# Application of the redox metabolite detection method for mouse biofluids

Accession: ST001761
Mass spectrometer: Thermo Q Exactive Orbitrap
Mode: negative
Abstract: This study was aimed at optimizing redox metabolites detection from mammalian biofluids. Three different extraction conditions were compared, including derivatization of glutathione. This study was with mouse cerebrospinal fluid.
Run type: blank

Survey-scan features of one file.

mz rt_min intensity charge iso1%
236.078 0.96 1.1e4 - -
192.103 0.99 2.0e4 - -
207.103 0.99 1.7e4 - -
291.160 0.99 1.7e4 - -
78.967 0.99 1.5e4 - -
180.067 0.99 1.5e4 - -
197.118 0.99 1.5e4 - -
224.028 0.99 1.5e4 - -
102.064 0.99 1.3e4 - -
305.248 0.99 1.3e4 - -
180.989 0.99 1.2e4 - -
299.259 0.99 1.2e4 - -
94.977 1.01 2.5e4 - -
238.128 1.01 2.1e4 - -
267.144 1.01 1.9e4 - -
251.096 1.01 1.7e4 - -
153.992 1.01 1.6e4 - -
84.991 1.01 1.5e4 - -
482.349 1.01 1.5e4 - -
181.087 1.01 1.4e4 - -
194.940 1.01 1.3e4 - -
409.167 1.01 1.2e4 - -
313.175 1.01 1.2e4 - -
123.902 1.04 2.6e4 - -
142.051 1.04 1.2e4 - -
359.892 1.04 1.2e4 - -
108.022 1.06 1.5e4 - -
315.058 1.06 1.4e4 - -
319.900 1.09 2.1e4 - -
295.228 1.11 1.7e4 - -
321.895 1.11 1.6e4 - -
153.031 1.11 1.5e4 - -
163.040 1.11 1.4e4 - -
466.988 1.11 1.2e4 - -
140.035 1.11 1.2e4 - -
153.092 1.14 2.7e4 - -
83.014 1.14 2.4e4 - -
201.113 1.14 2.2e4 - -
227.129 1.14 1.6e4 - -
250.947 1.14 1.5e4 - -
